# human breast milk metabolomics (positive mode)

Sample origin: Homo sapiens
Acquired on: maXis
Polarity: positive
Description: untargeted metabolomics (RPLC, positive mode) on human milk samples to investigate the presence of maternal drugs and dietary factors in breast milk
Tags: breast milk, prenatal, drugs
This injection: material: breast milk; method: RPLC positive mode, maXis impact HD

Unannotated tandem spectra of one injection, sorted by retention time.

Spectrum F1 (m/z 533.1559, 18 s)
#ProductMz|Intensity
381.068|0.11
363.098|0.14
362.097|1.00
353.092|0.47
344.086|0.22
321.050|0.35
281.069|0.37
279.039|0.23
273.067|0.09
272.066|0.73
263.060|0.42
261.031|0.12
242.055|0.12
200.045|0.75
191.039|0.82
182.034|0.17
179.040|0.09
152.023|0.11

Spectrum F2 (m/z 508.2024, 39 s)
#ProductMz|Intensity
365.106|0.02
279.038|0.04
261.027|0.03
168.092|0.03
167.091|0.10
166.087|0.63
149.060|0.05
145.049|0.04
132.057|0.02
131.050|0.07
121.084|0.13
120.081|1.00
104.058|0.02
103.054|0.04
98.973|0.02
91.052|0.03

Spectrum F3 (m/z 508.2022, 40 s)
#ProductMz|Intensity
435.056|0.02
365.104|0.06
321.057|0.02
279.036|0.04
261.026|0.04
167.089|0.16
166.087|0.88
149.062|0.09
145.049|0.04
132.054|0.04
131.051|0.07
121.084|0.12
120.081|1.00
107.050|0.04
103.054|0.08
103.002|0.02
97.029|0.03
85.030|0.04

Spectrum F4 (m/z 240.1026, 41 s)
#ProductMz|Intensity
240.103|1.00
214.984|0.08
212.106|0.19
212.070|0.21
200.926|0.07
196.113|0.16
184.073|0.10
177.941|0.08
168.084|0.16
164.994|0.08
157.067|0.13
146.975|0.08
141.069|0.10
136.930|0.08
115.056|0.12
110.972|0.08
105.033|0.10
88.976|0.08

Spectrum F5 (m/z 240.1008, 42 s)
#ProductMz|Intensity
240.103|1.00
212.110|0.09
212.072|0.08
196.939|0.07
188.928|0.07
174.976|0.07
172.086|0.07
169.084|0.12
168.085|0.07
157.067|0.16
153.992|0.07
141.070|0.07
133.952|0.07
118.932|0.07
115.056|0.09
110.977|0.09
105.035|0.08
90.946|0.08

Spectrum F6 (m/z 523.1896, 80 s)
#ProductMz|Intensity
505.855|0.07
432.859|0.08
429.820|0.07
406.988|0.07
374.938|0.10
365.107|0.12
362.968|0.08
353.943|0.10
290.906|0.07
279.087|0.08
264.936|0.08
183.105|0.09
181.072|1.00
175.911|0.07
145.052|0.09
124.050|0.07
85.050|0.08
77.015|0.09

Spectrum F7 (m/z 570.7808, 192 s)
#ProductMz|Intensity
468.280|0.26
423.187|0.22
371.232|0.39
353.218|0.28
346.185|0.21
345.186|0.20
309.153|0.24
298.180|0.22
241.115|0.21
211.145|0.25
201.105|0.27
187.073|0.20
185.094|0.23
185.051|0.18
156.078|1.00
153.102|0.55
129.101|0.40
110.071|0.90

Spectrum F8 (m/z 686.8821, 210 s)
#ProductMz|Intensity
572.825|0.15
572.335|0.31
448.232|0.22
365.706|0.15
365.206|0.29
334.189|0.22
282.181|0.38
252.109|0.42
231.115|0.15
230.114|1.00
214.158|0.16
211.145|0.63
205.119|0.29
202.118|0.33
195.078|0.47
183.150|1.00
119.081|0.85
110.071|0.21

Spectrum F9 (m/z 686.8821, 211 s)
#ProductMz|Intensity
615.365|0.48
448.233|0.36
415.255|0.36
366.207|0.26
365.203|0.34
334.188|0.41
327.167|0.26
282.178|0.65
252.110|0.54
230.115|1.00
212.148|0.31
211.146|0.47
202.120|0.41
195.076|0.76
185.089|0.27
183.150|0.59
119.081|0.72
110.070|0.76

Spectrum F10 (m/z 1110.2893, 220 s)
#ProductMz|Intensity
978.812|0.12
945.780|0.12
930.832|0.11
886.583|0.14
769.288|0.11
680.307|0.12
385.243|0.11
301.011|0.12
287.184|0.20
286.178|1.00
230.118|0.11
222.110|0.11
219.123|0.12
211.144|0.34
191.116|0.17
183.151|0.27
138.056|0.12
102.056|0.12

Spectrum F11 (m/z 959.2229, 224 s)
#ProductMz|Intensity
859.411|0.05
858.390|0.13
801.243|0.04
772.986|0.04
716.335|0.05
500.305|0.04
401.245|0.07
287.179|0.18
286.176|1.00
213.085|0.04
212.146|0.05
211.145|0.34
189.126|0.05
184.155|0.12
183.984|0.05
183.150|0.38
171.112|0.04
171.075|0.04

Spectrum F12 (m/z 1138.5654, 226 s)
#ProductMz|Intensity
1068.003|0.07
1039.721|0.08
1005.296|0.07
976.973|0.09
917.068|0.07
812.395|0.09
696.159|0.09
506.280|0.07
385.246|0.10
356.195|0.07
332.216|0.08
287.182|0.21
286.177|1.00
233.171|0.12
211.145|0.19
189.125|0.11
184.152|0.07
183.147|0.35

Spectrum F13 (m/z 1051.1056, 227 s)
#ProductMz|Intensity
979.142|0.05
889.494|0.06
859.909|0.05
852.807|0.05
824.913|0.05
458.212|0.05
453.251|0.07
385.247|0.05
354.165|0.07
287.181|0.17
286.177|1.00
212.146|0.09
211.146|0.18
204.091|0.07
196.062|0.06
189.125|0.09
183.150|0.27
157.132|0.12

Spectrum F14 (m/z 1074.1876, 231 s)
#ProductMz|Intensity
987.447|0.08
896.852|0.07
769.283|0.08
635.320|0.07
524.747|0.07
499.735|0.07
386.251|0.08
385.249|0.08
288.180|0.09
287.181|0.32
286.176|1.00
244.093|0.19
212.145|0.09
211.144|0.26
189.121|0.17
189.091|0.17
183.150|0.23
147.001|0.07

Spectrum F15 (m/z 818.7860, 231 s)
#ProductMz|Intensity
740.428|0.26
679.384|0.21
340.184|0.28
338.207|0.24
312.230|0.46
282.214|0.21
266.128|0.20
227.106|0.37
226.121|0.61
211.144|0.43
199.143|1.00
198.123|0.29
197.121|0.27
183.147|0.22
171.148|0.47
169.137|0.44
167.048|0.21
138.058|0.20

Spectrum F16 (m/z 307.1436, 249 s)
#ProductMz|Intensity
237.001|0.06
210.072|0.08
209.934|0.07
209.070|1.00
194.977|0.06
192.832|0.06
192.104|0.06
192.066|0.17
191.059|0.46
175.974|0.06
175.055|0.07
173.050|0.44
168.929|0.07
167.024|0.08
155.038|0.39
143.001|0.06
116.941|0.06
98.997|0.07

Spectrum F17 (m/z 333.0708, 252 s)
#ProductMz|Intensity
333.070|1.00
290.058|0.07
271.128|0.07
256.108|0.07
232.002|0.07
219.878|0.08
191.066|0.07
191.005|0.07
182.978|0.06
177.058|0.11
159.074|0.08
156.082|0.07
149.060|0.06
125.119|0.14
124.115|0.18
118.090|0.21
108.050|0.09
93.960|0.07

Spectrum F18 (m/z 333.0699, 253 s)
#ProductMz|Intensity
333.071|1.00
324.076|0.12
267.036|0.15
245.113|0.12
241.998|0.13
236.143|0.12
230.046|0.13
209.069|0.12
200.020|0.15
188.071|0.11
184.063|0.15
183.018|0.11
156.084|0.17
140.022|0.16
123.117|0.11
109.052|0.16
93.052|0.11
92.052|0.12

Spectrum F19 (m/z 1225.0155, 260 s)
#ProductMz|Intensity
1225.019|0.31
1144.660|0.26
910.506|0.30
862.492|0.27
785.443|0.24
539.355|0.25
529.294|0.23
426.270|0.37
416.259|0.23
409.250|0.28
313.188|1.00
286.196|0.25
280.169|0.32
266.127|0.22
204.088|0.30
200.105|0.76
172.110|0.44
155.083|0.25

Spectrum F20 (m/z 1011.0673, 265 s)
#ProductMz|Intensity
884.509|0.31
883.508|0.38
776.466|0.33
770.424|0.34
753.389|0.37
566.328|0.37
453.242|0.33
422.241|0.29
410.237|0.61
368.235|0.38
367.232|0.37
339.242|0.36
268.167|0.72
226.119|1.00
205.096|0.27
197.131|0.34
169.098|0.77
141.101|0.42

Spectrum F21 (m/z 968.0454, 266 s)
#ProductMz|Intensity
846.422|0.45
845.406|0.38
603.341|0.51
569.337|0.41
522.796|0.43
456.273|0.58
448.229|0.51
426.238|0.44
365.207|0.44
341.223|0.44
280.163|0.48
230.112|0.68
226.118|0.91
197.130|0.46
183.148|0.41
169.134|0.51
136.075|0.45
110.071|1.00

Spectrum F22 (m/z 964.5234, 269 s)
#ProductMz|Intensity
845.418|0.19
737.393|0.26
732.334|0.21
656.381|0.35
507.222|0.30
454.264|0.39
441.248|0.26
360.190|0.19
341.139|0.19
339.201|0.77
328.170|0.27
311.211|0.32
243.141|0.19
229.154|0.25
229.103|0.22
226.119|1.00
120.083|0.19
115.087|0.26

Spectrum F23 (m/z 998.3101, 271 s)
#ProductMz|Intensity
933.506|0.31
615.367|0.34
603.839|0.31
572.325|0.43
538.831|0.31
470.272|0.31
448.227|0.27
415.250|0.33
408.224|0.38
325.187|0.44
280.166|0.37
214.154|0.27
205.117|0.31
197.130|0.75
183.150|1.00
169.137|0.41
159.112|0.27
110.074|0.48

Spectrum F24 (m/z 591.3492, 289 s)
#ProductMz|Intensity
472.888|0.02
280.199|0.05
279.194|0.21
278.191|1.00
234.134|0.11
233.133|0.23
204.998|0.02
204.089|0.03
198.054|0.03
191.086|0.09
184.078|0.04
178.078|0.04
173.130|0.02
156.017|0.03
117.068|0.02
107.949|0.03
105.069|0.05
91.055|0.03

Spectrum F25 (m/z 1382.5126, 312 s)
#ProductMz|Intensity
1364.739|0.66
1363.735|0.98
1284.701|0.64
1167.617|0.53
736.368|0.52
584.307|0.56
578.298|0.50
550.310|0.48
460.218|0.55
453.246|0.76
410.239|1.00
367.234|0.90
340.164|0.76
268.167|0.88
244.168|0.52
226.120|0.93
211.145|0.94
183.149|0.81

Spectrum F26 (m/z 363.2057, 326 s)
#ProductMz|Intensity
363.206|0.10
345.201|0.04
326.908|0.03
279.126|0.04
256.871|0.03
255.111|0.11
239.098|0.05
238.106|0.08
237.102|1.00
235.975|0.04
220.093|0.04
219.092|0.52
219.051|0.05
202.085|0.07
201.082|0.39
184.075|0.04
183.070|0.27
163.112|0.04

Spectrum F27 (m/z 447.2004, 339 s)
#ProductMz|Intensity
406.226|0.10
344.992|0.12
338.239|0.10
336.943|0.11
278.915|0.09
261.106|0.09
258.143|0.10
229.088|0.10
223.963|0.13
219.142|0.11
212.010|0.10
168.010|0.11
134.069|0.31
133.065|1.00
126.055|0.11
107.085|0.10
105.073|0.13
80.086|0.10

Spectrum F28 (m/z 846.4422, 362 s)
#ProductMz|Intensity
438.201|0.07
437.195|1.00
416.213|0.15
415.210|0.79
295.117|0.05
282.144|0.06
281.139|0.28
211.076|0.04
147.065|0.11
135.081|0.56
133.020|0.04
129.055|0.09
120.090|0.11
119.111|0.04
119.086|1.00
117.057|0.04
104.102|0.04
99.043|0.04

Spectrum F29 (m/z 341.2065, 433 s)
#ProductMz|Intensity
341.206|1.00
293.165|0.05
276.158|0.05
275.152|0.14
257.143|0.08
239.135|0.06
189.005|0.06
185.014|0.05
184.989|0.04
174.991|0.11
170.976|0.05
160.974|0.06
145.016|0.04
144.996|0.04
140.000|0.05
125.986|0.06
118.967|0.09
116.972|0.10

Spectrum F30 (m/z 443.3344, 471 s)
#ProductMz|Intensity
443.334|1.00
440.281|0.04
437.175|0.04
415.939|0.03
399.242|0.04
398.852|0.03
377.267|0.10
335.171|0.04
333.166|0.03
331.130|0.03
327.364|0.05
321.229|0.03
286.233|0.03
272.171|0.04
241.043|0.04
200.968|0.03
184.948|0.03
93.068|0.03
